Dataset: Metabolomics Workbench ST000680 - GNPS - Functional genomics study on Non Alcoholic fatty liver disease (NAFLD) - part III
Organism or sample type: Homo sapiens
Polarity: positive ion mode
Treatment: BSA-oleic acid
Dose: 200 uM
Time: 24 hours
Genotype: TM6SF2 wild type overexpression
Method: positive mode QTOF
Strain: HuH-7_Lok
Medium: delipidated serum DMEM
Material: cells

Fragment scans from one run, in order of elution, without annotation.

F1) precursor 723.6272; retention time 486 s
m/z	Abundance (%)
495.264	12
551.325	16
607.391	22
663.450	100
723.616	11

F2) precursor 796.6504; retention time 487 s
m/z	Abundance (%)
184.073	13
434.352	1
603.523	1
603.544	1
641.582	2
655.568	6
655.625	1
663.463	1
737.517	2
779.504	1
779.644	1
796.648	100

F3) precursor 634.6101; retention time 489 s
m/z	Abundance (%)
250.254	5
268.270	4
275.236	6
276.240	6
278.287	5
290.255	5
291.241	3
327.293	9
328.292	11
341.303	12
342.309	10
598.585	7
616.531	15
616.596	75
617.426	4
634.607	100

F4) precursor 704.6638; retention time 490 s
m/z	Abundance (%)
59.063	8
124.997	1
184.074	11
185.073	1
339.310	1
366.311	1
371.294	1
409.335	1
628.604	2
631.535	1
669.460	1
687.551	3
687.587	2
687.626	1
704.656	100

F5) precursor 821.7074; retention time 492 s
m/z	Abundance (%)
184.072	1
638.638	7
762.634	18
763.592	1
815.707	1
821.704	100

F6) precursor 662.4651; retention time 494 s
m/z	Abundance (%)
203.178	6
269.229	12
271.241	7
287.238	19
289.253	11
339.289	73
341.306	100
361.272	17
363.288	14
627.532	63
645.544	61

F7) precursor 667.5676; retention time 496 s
m/z	Abundance (%)
314.275	5
315.279	4
340.292	5
341.300	7
342.304	9
343.309	7
364.291	5
365.296	7
366.305	7
367.301	5
368.311	5
630.558	6
631.556	9
632.558	100
649.633	6
650.566	26

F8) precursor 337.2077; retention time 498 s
m/z	Abundance (%)
59.063	100
337.212	66

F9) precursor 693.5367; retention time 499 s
m/z	Abundance (%)
59.063	7
318.289	7
319.297	6
339.288	19
340.292	34
341.294	30
342.297	15
367.312	4
391.324	11
392.324	16
393.329	28
394.333	16
648.626	4
656.570	8
657.568	8
658.571	100
675.578	7
676.578	92

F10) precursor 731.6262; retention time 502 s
m/z	Abundance (%)
59.064	10
184.073	10
185.074	2
385.326	1
404.312	1
517.454	1
590.521	2
590.593	1
590.615	2
630.614	3
630.644	1
671.511	3
671.532	1
671.575	4
729.292	1
731.625	100

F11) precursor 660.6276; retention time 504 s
m/z	Abundance (%)
262.253	5
276.268	22
624.606	12
642.617	100
660.620	50

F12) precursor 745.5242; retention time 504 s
m/z	Abundance (%)
323.225	6
345.210	76
401.236	21
604.535	34
685.502	100

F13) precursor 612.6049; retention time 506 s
m/z	Abundance (%)
264.267	64
313.274	31
339.289	27
341.307	3
577.514	65
595.532	5
612.603	100

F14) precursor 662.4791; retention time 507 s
m/z	Abundance (%)
262.256	5
271.245	6
287.233	5
289.257	9
303.272	5
339.290	56
341.304	39
342.309	6
363.284	12
377.301	6
408.367	5
626.610	8
626.633	5
627.529	24
642.580	4
644.570	13
644.628	100
645.540	23
660.507	5

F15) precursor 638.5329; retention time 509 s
m/z	Abundance (%)
339.288	75
603.531	100
621.544	8

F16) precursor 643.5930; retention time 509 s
m/z	Abundance (%)
340.292	9
341.298	15
342.306	12
343.311	10
344.311	5
606.549	5
607.558	7
608.559	100
626.571	5

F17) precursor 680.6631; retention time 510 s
m/z	Abundance (%)
59.063	5
341.304	6
342.307	11
343.311	6
378.307	8
379.310	6
381.299	67
409.331	61
439.197	5
495.264	21
551.325	24
575.501	51
603.531	10
607.388	33
645.570	20
663.451	100
663.579	11

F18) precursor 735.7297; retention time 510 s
m/z	Abundance (%)
88.113	21
184.073	14
185.077	2
264.270	3
630.619	16
648.628	7
718.580	1
735.732	100

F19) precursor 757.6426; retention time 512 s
m/z	Abundance (%)
59.064	6
184.071	7
221.079	2
281.054	10
295.106	2
341.018	7
355.076	2
415.039	4
429.091	3
495.448	3
496.445	10
503.110	9
523.470	5
524.472	15
574.491	2
656.637	3
672.539	4
672.569	6
695.538	2
697.572	2
698.477	4
757.640	100

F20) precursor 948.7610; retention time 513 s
m/z	Abundance (%)
669.544	6
670.544	10
670.607	100

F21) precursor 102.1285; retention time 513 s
m/z	Abundance (%)
58.067	5
60.048	69
60.084	26
74.098	3
102.129	100

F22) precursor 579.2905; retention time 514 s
m/z	Abundance (%)
301.141	100
579.290	19

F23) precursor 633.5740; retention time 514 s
m/z	Abundance (%)
266.283	44
267.287	30
284.292	9
285.296	6
615.624	100

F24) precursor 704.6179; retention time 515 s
m/z	Abundance (%)
313.272	3
327.289	10
339.288	4
353.305	7
367.323	6
377.295	4
391.318	6
417.335	4
669.581	76
687.588	44
704.610	100

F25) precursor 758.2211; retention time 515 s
m/z	Abundance (%)
147.067	1
184.073	8
207.035	1
221.083	3
267.000	1
281.049	14
326.964	1
341.015	5
355.070	4
369.127	1
415.038	5
429.084	8
475.006	1
503.108	11
758.218	100

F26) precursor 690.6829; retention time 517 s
m/z	Abundance (%)
59.064	8
297.256	7
313.275	7
315.266	13
317.284	4
339.291	16
341.305	91
363.295	5
367.321	24
369.337	7
389.304	20
391.320	12
549.492	5
575.512	7
655.564	100
673.574	60

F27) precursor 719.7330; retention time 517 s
m/z	Abundance (%)
88.115	30
272.241	7
339.286	15
340.294	14
395.309	17
395.330	10
396.318	33
419.353	22
420.324	18
420.359	14
441.312	8
578.507	9
578.519	19
604.528	31
628.554	7
633.620	11
651.650	10
656.663	8
684.598	65
702.605	41
702.640	19
719.730	100

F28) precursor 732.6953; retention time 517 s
m/z	Abundance (%)
59.063	4
184.073	100
672.621	5
697.584	8
697.615	5
732.695	70

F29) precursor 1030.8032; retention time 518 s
m/z	Abundance (%)
339.290	3
391.289	3
575.506	2
577.516	47
603.533	24
605.556	4
688.715	4
706.709	18
935.573	4
945.690	2
995.762	4
1013.745	2
1013.786	5
1030.799	100

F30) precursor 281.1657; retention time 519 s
m/z	Abundance (%)
122.032	5
149.023	69
150.027	85
151.029	100
205.089	4
206.089	7
207.093	19
281.164	23

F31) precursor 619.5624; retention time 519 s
m/z	Abundance (%)
250.255	6
251.259	3
252.267	2
253.269	3
264.268	21
265.273	18
268.267	1
278.286	3
279.283	2
282.279	3
283.284	2
296.297	1
355.377	1
589.595	2
589.622	1
601.609	14
617.651	1
619.567	100

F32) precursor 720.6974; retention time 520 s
m/z	Abundance (%)
59.063	6
184.074	1
313.272	1
339.289	3
340.291	6
341.297	3
346.317	1
347.316	1
394.341	1
419.350	2
420.358	5
421.357	5
423.365	3
579.525	2
603.523	1
605.544	1
644.633	2
662.646	1
685.595	13
702.606	1
703.613	13
720.688	100

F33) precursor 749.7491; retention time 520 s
m/z	Abundance (%)
88.113	16
102.130	3
184.072	2
262.257	3
264.275	2
350.252	1
369.340	1
408.366	1
431.349	1
433.306	2
626.615	2
630.614	5
632.618	2
644.627	16
648.658	2
650.636	3
650.653	3
662.647	9
689.517	2
691.634	3
714.633	4
749.745	100

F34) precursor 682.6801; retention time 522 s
m/z	Abundance (%)
59.063	5
339.288	5
382.337	4
383.330	7
465.388	4
496.270	7
497.271	10
553.335	12
608.392	5
609.393	21
619.622	5
647.585	49
665.455	100
665.596	13

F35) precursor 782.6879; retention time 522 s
m/z	Abundance (%)
184.071	38
313.275	19
491.399	13
493.429	14
495.439	23
509.422	15
521.452	21
523.456	13
523.477	29
537.447	35
549.488	94
565.474	20
577.515	100
599.501	54
641.618	51
697.564	40
697.591	24
720.560	10
723.487	79
747.627	9
765.642	14
765.678	9

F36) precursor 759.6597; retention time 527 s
m/z	Abundance (%)
59.063	7
97.076	2
184.073	44
185.079	7
504.121	3
618.626	18
685.626	2
759.656	100

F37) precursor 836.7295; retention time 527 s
m/z	Abundance (%)
519.436	31
521.454	17
537.442	5
545.452	7
547.470	100
549.480	27
565.476	6
573.484	13
575.498	33
577.509	7
603.530	8
651.526	5
783.692	5
801.690	55
819.700	31

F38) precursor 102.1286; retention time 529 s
m/z	Abundance (%)
58.068	5
60.047	40
60.084	30
74.099	3
84.081	2
102.129	100

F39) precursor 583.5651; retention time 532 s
m/z	Abundance (%)
285.236	15
313.277	70
565.553	100
583.572	53

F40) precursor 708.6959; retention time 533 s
m/z	Abundance (%)
59.063	6
265.251	4
409.330	100
437.361	5
603.533	65
691.587	4

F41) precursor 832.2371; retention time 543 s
m/z	Abundance (%)
184.074	2
221.085	4
267.001	3
281.054	8
355.069	20
400.976	2
415.037	3
429.087	3
503.099	3
514.353	2
547.471	2
561.446	2
573.484	2
577.126	3
577.540	2
589.493	2
601.516	7
649.514	2
772.598	2
774.602	2
815.705	2
832.234	100

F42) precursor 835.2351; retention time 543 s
m/z	Abundance (%)
523.470	11
535.431	46
536.433	27
537.454	10
547.472	19
549.483	15
561.456	30
562.447	11
563.466	35
564.461	25
565.479	18
566.481	12
575.499	33
576.501	24
577.521	25
578.527	12
603.524	14
776.515	10
799.676	11
800.681	13
818.687	17
835.236	100

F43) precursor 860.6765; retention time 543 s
m/z	Abundance (%)
339.289	7
535.433	7
537.449	9
543.436	6
547.471	11
549.486	13
561.450	84
563.465	48
573.485	32
575.501	89
577.516	36
587.465	7
589.479	68
591.496	31
601.514	23
603.531	42
615.496	4
807.685	6
825.692	100
843.699	36

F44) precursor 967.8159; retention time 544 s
m/z	Abundance (%)
184.073	11
685.555	2
689.576	2
689.643	1
932.774	1
950.738	1
967.811	100

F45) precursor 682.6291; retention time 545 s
m/z	Abundance (%)
299.256	4
339.285	7
383.352	7
497.268	7
552.332	6
553.327	10
609.402	16
647.592	100
665.453	73
665.596	9
682.622	59

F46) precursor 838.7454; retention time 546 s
m/z	Abundance (%)
521.454	30
523.464	9
547.470	25
549.486	100
551.494	7
575.501	16
577.515	18
803.706	22
821.716	20
838.740	64

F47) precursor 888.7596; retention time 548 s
m/z	Abundance (%)
339.288	4
547.468	10
565.475	5
571.469	13
573.482	12
575.500	21
589.480	36
591.492	7
599.499	9
601.515	14
603.531	34
617.508	8
835.714	6
853.722	87
871.724	8
888.758	100

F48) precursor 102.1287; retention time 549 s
m/z	Abundance (%)
58.068	6
60.048	57
60.084	31
74.098	4
102.129	100

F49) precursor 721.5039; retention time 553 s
m/z	Abundance (%)
59.063	2
184.075	2
289.250	1
309.234	1
310.243	1
397.366	2
398.363	1
398.385	1
423.383	1
424.393	1
451.412	7
452.416	9
576.502	1
580.539	2
686.608	12
686.660	1
687.621	2
704.616	1
721.501	100

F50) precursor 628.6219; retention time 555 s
m/z	Abundance (%)
313.274	59
369.347	5
499.233	4
593.582	100
611.352	5
611.596	67
628.621	16

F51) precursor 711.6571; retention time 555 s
m/z	Abundance (%)
384.321	4
409.330	42
410.333	50
411.343	31
412.347	41
437.358	14
438.367	19
439.373	5
440.383	9
466.398	10
467.407	5
468.412	12
493.421	4
494.431	11
495.442	5
496.439	15
522.457	8
523.471	5
524.477	5
578.519	17
605.537	12
606.546	100

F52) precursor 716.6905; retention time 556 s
m/z	Abundance (%)
59.063	11
184.075	1
429.290	1
432.331	1
434.334	1
434.396	1
575.504	6
601.503	1
609.249	1
699.519	1
699.588	3
699.626	1
714.270	1
716.683	100

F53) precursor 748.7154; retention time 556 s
m/z	Abundance (%)
184.071	6
236.235	6
264.268	11
339.290	49
425.366	5
449.395	65
474.463	5
477.392	7
479.403	25
493.424	8
502.496	7
505.425	4
522.523	16
540.532	5
603.535	4
680.613	5
713.641	100
730.701	71
731.649	23

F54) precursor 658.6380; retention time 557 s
m/z	Abundance (%)
360.354	13
369.351	5
640.625	100
658.645	42

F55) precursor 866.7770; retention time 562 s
m/z	Abundance (%)
549.484	85
551.499	10
567.493	5
575.500	54
577.515	100
603.532	4
604.535	4
605.538	6
831.738	40
849.749	25
866.772	42

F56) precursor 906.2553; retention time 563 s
m/z	Abundance (%)
59.063	4
221.083	3
281.051	3
341.016	4
355.068	11
429.087	15
575.495	3
588.507	3
589.516	12
590.521	2
603.534	10
604.535	5
605.536	3
606.519	4
607.517	2
617.551	2
870.757	9
871.764	8
888.752	2
889.236	2
889.785	3
906.253	100

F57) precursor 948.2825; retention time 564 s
m/z	Abundance (%)
59.064	4
102.129	2
577.513	2
602.506	2
603.534	2
649.513	2
866.653	2
913.774	2
931.737	2
945.298	2
945.759	5
948.282	100

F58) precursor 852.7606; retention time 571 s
m/z	Abundance (%)
507.444	4
537.492	3
551.500	19
563.500	2
565.494	25
577.518	6
579.495	49
593.515	5
770.636	8
835.726	5
852.758	100

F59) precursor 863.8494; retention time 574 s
m/z	Abundance (%)
88.113	5
550.491	5
563.463	21
564.469	37
577.510	6
578.520	6
591.506	5
603.534	37
604.537	100
846.727	6
863.843	33

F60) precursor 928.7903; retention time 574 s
m/z	Abundance (%)
184.073	1
339.289	1
577.514	5
589.515	1
591.497	2
601.523	2
603.528	4
605.508	8
611.483	2
613.512	1
615.529	2
617.516	1
619.528	2
627.533	3
629.497	11
631.532	1
637.491	1
641.540	1
655.503	3
893.740	11
911.767	6
928.784	100
